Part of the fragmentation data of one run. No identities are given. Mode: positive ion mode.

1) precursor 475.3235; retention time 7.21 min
(89.0630 68),(133.0906 80),(144.0809 23),(177.1175 48),(207.0599 24),(251.0886 30),(289.1725 28),(449.1759 24),(450.3013 36),(472.3148 283),(472.8148 243),(473.3599 376),(473.8183 21),(475.3218 999)

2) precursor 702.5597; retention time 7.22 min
(85.1037 100),(89.0632 502),(113.1365 112),(117.0952 78),(127.1521 92),(133.0907 999),(134.0939 87),(177.1187 527),(221.1454 191),(227.2432 63),(365.1484 111),(685.5319 276),(686.5377 118),(702.5602 438)

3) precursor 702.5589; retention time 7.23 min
(71.0891 68),(85.1043 124),(87.0465 65),(89.0626 408),(113.1372 66),(117.0948 78),(133.0903 999),(177.1183 550),(221.1450 135),(365.1446 85),(503.3220 79),(685.5316 281),(686.5385 80),(702.5582 401)

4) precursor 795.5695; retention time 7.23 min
(133.0903 10),(177.1194 5),(793.5526 8),(795.5693 999)

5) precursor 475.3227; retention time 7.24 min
(89.0639 57),(124.0852 31),(133.0911 74),(154.0896 32),(472.3129 406),(472.8155 286),(473.3588 957),(475.3224 999)

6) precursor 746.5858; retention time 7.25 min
(85.1037 95),(89.0632 412),(113.1364 91),(117.0941 72),(127.1515 77),(133.0903 999),(134.0926 87),(175.1012 71),(177.1185 495),(221.1457 107),(547.3464 69),(729.5613 236),(730.5609 114),(746.5854 464)

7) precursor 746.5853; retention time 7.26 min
(85.1044 105),(89.0627 491),(113.1350 79),(117.0956 96),(127.1529 76),(133.0899 999),(134.0934 102),(177.1176 457),(221.1446 110),(315.2963 72),(547.3456 72),(729.5583 293),(730.5606 106),(746.5843 541)

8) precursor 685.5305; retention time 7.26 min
(85.1053 144),(87.0465 95),(89.0625 403),(117.0929 72),(127.1528 50),(131.0741 76),(133.0899 999),(134.0926 58),(177.1173 445),(178.1206 52),(221.1448 77),(503.3179 65),(682.4492 54),(683.4535 233)

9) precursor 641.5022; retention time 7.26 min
(71.0900 96),(85.1040 195),(89.0627 683),(90.0666 58),(117.0949 88),(133.0900 999),(134.0928 83),(177.1175 450),(221.1451 95),(337.1147 51),(406.2687 51),(459.2939 73),(639.4271 328),(641.5022 53)

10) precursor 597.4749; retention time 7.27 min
(71.0890 81),(85.1050 154),(89.0630 596),(117.0941 86),(133.0900 999),(134.0926 90),(177.1183 388),(178.1219 80),(221.1453 94),(233.0851 103),(381.1071 114),(407.0706 72),(415.2659 75),(595.4030 444)

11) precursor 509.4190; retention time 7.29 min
(71.0878 95),(85.1037 210),(89.0624 877),(133.0897 923),(134.0932 109),(149.0639 76),(177.1175 379),(221.1427 80),(239.1565 85),(327.2084 109),(333.1997 98),(415.1920 70),(475.2817 81),(507.3441 999)

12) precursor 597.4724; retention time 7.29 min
(71.0883 97),(85.1038 153),(89.0624 644),(90.0652 66),(113.1354 84),(127.1517 57),(133.0896 999),(134.0922 88),(177.1174 395),(221.1487 58),(362.2421 55),(407.0673 56),(563.3398 56),(595.3972 168)

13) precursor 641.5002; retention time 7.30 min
(85.1038 128),(87.0483 49),(89.0624 555),(99.1191 71),(111.1198 51),(113.1348 51),(117.0951 61),(133.0896 999),(134.0930 48),(177.1172 512),(221.1452 113),(459.2914 76),(592.3956 50),(639.4219 58)

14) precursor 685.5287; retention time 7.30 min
(85.1042 111),(87.0475 66),(89.0627 519),(113.1347 77),(117.0933 89),(131.0740 62),(133.0895 999),(134.0926 69),(177.1176 467),(178.1192 56),(183.2163 58),(221.1436 126),(503.3249 59),(683.4395 104)

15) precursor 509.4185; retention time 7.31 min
(71.0863 88),(85.1047 285),(89.0623 881),(113.1354 85),(127.1538 66),(133.0897 999),(134.0944 79),(177.1174 383),(221.1430 61),(289.1698 91),(327.2158 95),(333.1952 67),(475.2879 107),(507.3426 330)

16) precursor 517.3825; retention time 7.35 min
(89.0635 11),(133.0905 9),(177.1185 8),(515.3699 9),(517.3848 999)

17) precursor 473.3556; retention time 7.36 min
(89.0621 14),(133.0903 14),(144.0812 7),(177.1162 10),(251.0889 6),(318.2158 6),(450.3041 7),(471.3407 7),(473.3574 999)

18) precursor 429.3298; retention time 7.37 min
(89.0634 23),(133.0896 11),(207.0590 9),(233.0748 8),(251.0866 16),(274.1858 9),(277.1035 13),(321.1258 6),(365.1593 8),(406.2675 9),(406.7733 9),(427.3121 6),(429.3302 999)

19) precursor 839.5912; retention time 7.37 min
(89.0625 5),(133.0891 10),(177.1162 6),(836.6429 8),(839.5917 999)

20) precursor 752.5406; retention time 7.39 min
(751.5377 999),(752.5410 379)

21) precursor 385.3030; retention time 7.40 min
(89.0616 17),(161.0697 24),(181.0426 24),(205.0959 21),(207.0593 51),(227.1113 24),(233.0754 61),(251.0871 100),(277.1025 75),(303.1195 22),(321.1292 24),(362.2412 64),(362.7427 37),(385.3022 999)

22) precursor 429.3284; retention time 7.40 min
(89.0619 44),(133.0906 45),(181.0444 26),(189.0470 35),(207.0586 54),(233.0730 56),(251.0879 111),(274.1877 44),(277.1027 81),(371.1973 26),(384.2543 33),(406.2707 89),(406.7739 35),(429.3304 999)

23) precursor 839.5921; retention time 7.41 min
(89.0628 8),(133.0891 15),(177.1155 9),(501.2685 19),(835.6433 5),(836.6361 6),(839.5919 999)

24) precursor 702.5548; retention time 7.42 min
(85.1039 157),(89.0626 467),(127.1517 94),(133.0896 999),(177.1175 592),(183.2160 191),(221.1451 137),(265.1719 92),(271.2702 119),(315.2971 82),(503.3207 106),(685.5264 271),(686.5312 106),(702.5566 383)

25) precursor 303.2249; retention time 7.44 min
(71.0157 278),(89.0261 999),(99.0102 46),(117.0212 32),(145.0908 187)

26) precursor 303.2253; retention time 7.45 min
(71.0159 213),(89.0262 999),(99.0107 60),(145.0902 178)

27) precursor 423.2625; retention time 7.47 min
(134.9881 118),(152.9993 450),(162.9841 348),(180.9950 999),(181.9985 49),(199.0061 148),(237.0594 45)

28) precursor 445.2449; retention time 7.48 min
(177.0337 33),(179.0731 138),(259.0418 125),(287.1097 31),(315.1056 158),(333.1172 94),(343.1750 38),(371.1699 34),(389.1813 216),(390.1853 41),(443.3468 999),(445.2451 486)

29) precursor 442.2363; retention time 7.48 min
(177.0336 151),(179.0730 675),(180.9948 355),(217.9809 142),(246.0126 129),(259.0417 599),(274.0445 113),(277.0526 99),(287.1104 151),(315.1063 752),(333.1167 423),(343.1749 191),(371.1705 172),(389.1809 999)

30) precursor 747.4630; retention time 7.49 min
(89.0629 59),(133.0898 135),(177.1172 74),(183.2159 32),(389.1818 75),(445.2448 999),(446.2483 292),(447.2497 58),(729.5574 32)

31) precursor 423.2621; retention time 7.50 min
(134.9880 128),(152.9991 490),(162.9838 372),(180.9948 999),(181.9983 47),(199.0057 159),(237.0589 38)

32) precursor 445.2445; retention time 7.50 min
(179.0731 37),(315.1053 38),(389.1803 52),(443.3465 999),(445.2446 111)

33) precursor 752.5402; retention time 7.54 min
(157.1269 15),(752.5402 999)

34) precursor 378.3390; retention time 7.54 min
(71.0882 123),(85.1035 258),(89.0624 999),(90.0659 96),(107.0722 81),(133.0898 754),(134.0929 77),(151.1012 289),(177.1172 117),(195.1290 347)

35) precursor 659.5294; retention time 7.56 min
(89.0623 464),(113.1354 69),(117.0936 70),(127.1519 76),(133.0894 999),(177.1165 473),(183.2160 205),(221.1449 108),(227.2433 69),(271.2699 74),(459.2927 122),(641.4985 201),(642.5000 70),(659.5290 96)

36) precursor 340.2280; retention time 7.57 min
(105.0371 676),(161.0681 138),(163.0330 126),(163.0794 710),(181.0433 104),(183.0831 170),(207.0590 258),(227.1093 108),(233.0751 236),(249.1247 109),(251.0894 287),(277.1037 326),(318.2143 195),(340.2303 999)

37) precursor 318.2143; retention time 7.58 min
(105.0355 151),(149.0623 381),(150.0669 370),(161.0691 226),(163.0318 222),(181.0433 170),(183.0832 156),(189.0488 164),(207.0576 361),(233.0755 268),(251.0865 468),(277.1024 272),(296.2007 163),(318.2136 999)

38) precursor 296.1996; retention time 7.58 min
(139.0533 136),(161.0688 353),(163.0318 251),(181.0429 219),(183.0828 337),(189.0489 200),(205.0970 271),(207.0587 436),(225.0706 142),(233.0758 319),(251.0868 560),(274.1868 153),(277.1034 475),(296.2006 999)

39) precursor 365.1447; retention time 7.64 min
(163.0308 52),(189.0416 55),(207.0600 75),(243.1026 51),(251.0864 92),(362.7417 118),(365.1449 999)

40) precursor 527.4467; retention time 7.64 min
(71.0883 56),(85.1046 46),(89.0623 479),(133.0893 638),(134.0927 46),(177.1156 254),(183.2144 72),(221.1446 48),(239.1552 48),(327.2097 284),(509.4170 84),(510.4264 45),(525.3657 999),(525.8658 582)

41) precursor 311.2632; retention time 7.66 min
(105.0359 352),(149.0643 999),(179.0100 44),(311.2652 405)

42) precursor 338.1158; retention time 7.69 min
(105.0350 364),(161.0665 266),(181.0468 198),(207.0592 270),(251.0878 427),(318.2099 234),(338.1171 999)

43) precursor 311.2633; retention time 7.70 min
(95.0499 64),(105.0363 412),(107.0891 81),(133.1063 50),(149.0635 999),(215.0226 72),(285.1801 58),(311.2628 152)

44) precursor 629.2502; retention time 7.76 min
(89.0620 43),(133.0888 92),(177.1142 35),(243.1042 27),(261.1156 292),(262.1176 40),(287.0962 31),(325.2090 43),(337.1158 39),(409.1352 250),(410.1394 58),(507.2086 150),(508.2146 42),(629.2503 999)

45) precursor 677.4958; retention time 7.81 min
(337.1120 302),(338.1152 58),(365.1433 620),(366.1471 102),(367.1515 19),(677.4964 999)

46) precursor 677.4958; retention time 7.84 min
(337.1118 498),(338.1134 82),(365.1436 999),(366.1476 193),(677.4957 557)

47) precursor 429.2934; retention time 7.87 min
(107.0883 82),(125.0622 168),(125.0976 397),(151.0795 713),(169.0878 94),(179.0748 968),(180.0772 113),(197.0852 507),(198.0882 88),(207.0690 157),(225.0803 999),(226.0846 118),(427.3470 579),(429.2954 135)

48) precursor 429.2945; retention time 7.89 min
(105.0367 61),(123.0815 73),(125.0990 301),(135.0803 58),(151.0774 494),(161.0636 64),(179.0739 456),(197.0860 259),(198.0900 91),(207.0745 58),(215.0285 82),(225.0802 496),(226.0831 115),(427.3499 999)

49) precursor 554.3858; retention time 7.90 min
(117.0947 24),(133.0880 18),(175.1392 13),(233.1810 11),(447.2969 14),(487.3330 9),(505.3403 15),(551.3794 57),(551.8763 29),(552.3726 16),(554.3835 999)

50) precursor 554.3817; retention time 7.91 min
(105.0361 10),(117.0946 16),(133.0891 16),(157.1060 10),(174.0947 9),(313.2036 12),(327.2081 10),(447.2981 14),(505.3430 9),(551.3774 55),(551.8753 27),(552.3803 13),(554.3835 999)

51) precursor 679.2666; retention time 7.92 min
(337.1116 475),(338.1165 102),(365.1431 999),(366.1463 212),(367.1501 40),(677.4949 617)

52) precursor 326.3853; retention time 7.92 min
(179.0071 18),(186.2262 187),(197.0154 18),(215.0257 20),(326.3857 999)

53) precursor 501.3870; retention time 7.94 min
(135.1176 16),(261.1200 17),(499.3810 25),(501.3867 999)

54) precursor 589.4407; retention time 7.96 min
(393.3601 23),(411.3709 713),(412.3734 184),(429.3817 33),(589.4415 999)

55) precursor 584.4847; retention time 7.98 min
(89.0627 403),(133.0890 999),(149.0599 137),(177.1176 508),(195.1346 112),(270.3231 159),(271.3218 112),(309.0659 122),(337.1154 125),(365.1489 122),(371.2335 347),(411.3731 136)

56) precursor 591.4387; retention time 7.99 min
(411.3708 999),(412.3744 289),(413.3799 42),(429.3811 33),(589.4400 135)

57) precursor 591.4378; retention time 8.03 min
(411.3700 696),(412.3742 236),(413.3812 37),(429.3820 37),(589.4413 999),(591.4321 66)

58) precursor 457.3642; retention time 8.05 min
(149.1360 29),(175.1523 40),(187.1525 31),(193.1622 38),(215.1428 27),(403.3439 29),(421.3539 274),(422.3619 89),(437.3514 110),(438.3556 38),(439.3651 149),(440.3692 37),(455.3613 705),(457.3602 999)

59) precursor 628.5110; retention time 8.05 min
(89.0620 910),(113.1361 104),(133.0888 999),(177.1149 292),(285.2876 179),(325.2065 142),(337.1150 130),(407.0652 93),(415.2598 118),(611.4865 254),(625.0417 111),(626.4001 238),(626.9167 174),(628.5023 125)

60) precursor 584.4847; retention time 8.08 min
(89.0633 445),(97.1061 143),(99.1183 137),(117.0936 238),(133.0886 999),(177.1171 409),(270.3232 132),(337.1110 205),(365.1444 179),(395.2158 264),(567.4522 214),(568.4728 160),(582.3710 184),(582.8904 144)

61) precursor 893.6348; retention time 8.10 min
(157.1253 22),(158.1305 5),(215.1659 7),(337.1110 5),(889.6872 9),(893.6346 999)

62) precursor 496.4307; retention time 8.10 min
(89.0630 289),(133.0891 346),(177.1151 212),(261.1130 101),(283.1813 132),(365.1971 429),(366.2041 77),(385.1550 342),(393.1991 82),(441.2168 806),(442.2214 148),(493.3408 104),(494.5227 94),(494.5743 999)

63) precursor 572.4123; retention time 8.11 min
(99.0828 68),(115.0782 113),(117.0936 386),(175.1364 267),(233.1781 72),(261.1147 494),(313.2075 96),(337.1108 999),(338.1176 198),(365.1471 154),(389.2574 122),(429.2942 102),(447.3061 138),(569.3833 123)

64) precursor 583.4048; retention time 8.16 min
(117.0933 15),(157.1045 11),(267.1632 15),(313.2058 15),(331.2177 7),(337.1166 19),(389.2559 10),(447.2993 17),(505.3440 17),(558.0268 10),(580.3969 11),(580.9008 21),(581.4044 13),(583.4056 999)

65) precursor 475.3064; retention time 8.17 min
(89.0228 43),(145.0868 40),(147.1201 38),(175.0189 55),(251.0521 725),(252.0559 112),(307.1151 999),(308.1203 188),(337.1129 47),(363.1807 958),(364.1831 233),(419.2409 52),(472.3755 76),(473.3366 86)

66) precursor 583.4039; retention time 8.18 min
(117.0932 25),(186.1220 16),(267.1637 23),(371.2464 14),(389.2573 22),(447.3025 29),(505.3457 17),(558.0298 14),(563.3907 12),(564.3917 12),(580.3901 17),(580.8978 15),(581.4111 20),(583.4054 999)

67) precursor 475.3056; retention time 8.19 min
(251.0524 809),(252.0543 82),(307.0194 31),(307.1147 999),(308.1183 141),(325.1259 31),(337.1124 35),(363.1797 808),(364.1815 168),(419.2425 81),(473.3549 37)

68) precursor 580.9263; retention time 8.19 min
(162.9796 68),(175.1360 90),(180.9936 416),(199.0045 65),(235.0054 242),(244.9920 141),(263.0004 999),(267.1601 62),(281.0124 58),(319.0634 168),(337.1086 85),(447.3008 104),(505.3402 77),(563.3856 92)

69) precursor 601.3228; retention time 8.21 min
(179.0711 101),(259.0392 130),(315.1032 333),(316.1076 39),(365.1429 24),(443.1906 29),(471.1849 90),(499.2516 94),(501.2717 44),(527.2473 120),(528.2521 32),(545.2588 139),(546.2602 35),(601.3225 999)

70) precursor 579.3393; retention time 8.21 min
(152.9979 67),(162.9818 82),(180.9933 477),(199.0036 77),(216.9939 83),(219.0094 77),(235.0045 313),(237.0579 87),(244.9893 172),(263.0002 999),(264.0039 97),(319.0639 127),(393.1382 54),(449.2026 72)

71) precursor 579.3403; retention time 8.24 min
(152.9980 65),(162.9823 72),(180.9932 470),(199.0038 89),(216.9933 76),(219.0101 83),(235.0049 347),(237.0570 78),(244.9893 209),(263.0002 999),(264.0036 87),(319.0640 141),(375.1281 52),(449.2025 72)

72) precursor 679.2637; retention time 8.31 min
(337.1114 482),(338.1126 90),(365.1422 999),(366.1473 200)

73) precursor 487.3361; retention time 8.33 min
(157.1239 27),(485.3199 37),(485.3543 63),(487.3355 999)

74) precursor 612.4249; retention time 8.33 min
(99.0101 11),(117.0936 27),(157.0964 12),(175.1362 20),(179.0704 16),(180.9943 14),(233.1800 22),(315.0996 12),(447.3008 10),(561.2481 15),(609.3600 33),(609.9205 17),(610.3469 17),(612.4257 999)

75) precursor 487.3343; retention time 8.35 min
(121.1039 21),(484.3212 26),(484.8166 28),(485.3483 41),(485.3867 30),(487.3343 999)

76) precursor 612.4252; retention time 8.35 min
(117.0925 36),(175.1350 25),(179.0688 18),(180.9941 33),(233.1815 17),(259.0408 16),(269.1411 29),(283.2687 15),(315.1043 23),(389.2586 15),(609.3514 26),(609.4158 17),(610.3463 21),(612.4248 999)

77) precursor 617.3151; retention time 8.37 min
(179.0713 122),(259.0404 159),(269.1409 262),(315.1037 277),(389.1754 137),(393.9756 113),(413.9843 104),(415.9800 110),(476.0019 158),(477.9967 243),(540.0164 630),(558.0249 197),(613.9287 182),(617.3159 999)

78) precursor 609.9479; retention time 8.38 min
(117.0940 999),(157.1062 509),(175.1364 601),(180.9919 606),(209.0572 337),(233.1729 356),(291.2179 301),(331.2173 411),(389.2546 823),(417.2413 379),(447.3013 588),(505.3466 395),(563.3877 667),(607.4268 372)

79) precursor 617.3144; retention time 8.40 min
(179.0715 81),(259.0393 150),(269.1402 201),(315.1029 291),(389.1762 163),(415.9802 74),(455.9918 87),(475.9984 106),(477.9965 145),(540.0156 366),(558.0252 149),(561.2533 81),(613.9302 116),(617.3165 999)

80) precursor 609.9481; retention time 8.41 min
(115.0775 426),(117.0943 420),(157.1058 394),(175.1364 674),(180.9937 628),(186.1284 475),(233.1777 550),(313.2068 455),(337.1100 438),(389.2610 565),(447.3009 999),(505.3412 815),(563.3865 628),(607.4247 406)

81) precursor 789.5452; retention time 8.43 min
(89.0615 11),(184.0760 120),(309.2856 43),(310.2860 46),(311.2864 17),(337.1111 55),(338.1136 12),(365.1426 33),(446.2432 11),(475.3281 30),(551.3275 42),(552.3253 17),(786.5955 10),(789.5449 999)

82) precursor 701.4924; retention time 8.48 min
(115.0821 6),(117.0920 6),(309.2853 15),(310.2897 15),(311.2876 6),(337.1179 6),(365.1432 17),(371.2492 7),(407.0690 6),(699.3757 6),(699.4504 25),(699.9705 15),(701.4928 999)

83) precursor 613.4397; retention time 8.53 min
(310.2917 19),(317.1755 23),(337.1117 28),(610.3530 11),(611.4172 369),(611.9185 221),(613.4370 999)

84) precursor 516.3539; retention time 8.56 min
(309.2862 23),(495.3313 19),(516.3549 999)

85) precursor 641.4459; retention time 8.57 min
(117.0927 29),(157.1099 10),(175.1353 20),(297.2821 13),(313.1976 8),(325.2038 67),(337.1096 44),(389.2584 9),(447.2984 12),(505.3437 14),(621.4272 10),(639.4028 12),(639.4357 15),(641.4457 999)

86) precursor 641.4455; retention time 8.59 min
(117.0930 28),(157.1055 10),(157.1221 14),(175.1362 20),(233.1781 10),(297.2845 11),(313.2015 10),(325.2029 63),(337.1082 43),(338.1126 13),(389.2600 15),(447.3003 11),(563.3900 10),(641.4454 999)

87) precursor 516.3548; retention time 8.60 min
(157.1227 21),(513.3730 19),(513.8478 17),(516.3542 999)

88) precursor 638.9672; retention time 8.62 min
(117.0935 722),(175.1360 370),(186.1280 194),(233.1789 279),(313.1999 185),(325.2035 999),(337.1092 656),(338.1115 182),(389.2563 363),(447.3023 438),(505.3438 327),(563.3826 270),(621.4287 232),(637.3898 226)

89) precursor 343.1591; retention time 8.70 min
(105.0355 999),(106.0373 107),(163.0775 988),(164.0812 116),(341.2753 47)

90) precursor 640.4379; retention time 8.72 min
(115.0774 54),(185.1217 20),(233.0844 37),(305.1669 36),(325.2033 252),(326.2038 27),(337.1103 260),(338.1129 29),(445.2815 17),(621.4270 18),(637.4385 19),(638.3882 19),(640.4363 999)

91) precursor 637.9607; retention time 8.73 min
(81.0345 88),(115.0788 413),(185.1180 118),(199.1370 106),(325.2036 999),(326.2053 197),(337.1100 864),(338.1079 164),(387.2394 126),(634.4324 150),(634.9225 110),(635.4586 203)

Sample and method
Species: Homo sapiens
Mass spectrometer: maXis
Preparation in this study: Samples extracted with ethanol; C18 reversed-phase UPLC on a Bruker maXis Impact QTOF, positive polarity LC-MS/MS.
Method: C18 RP-UPLC maXis Impact positive mode
Material: oral cavity swab
Clinical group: healthy late preterm infant
Tags: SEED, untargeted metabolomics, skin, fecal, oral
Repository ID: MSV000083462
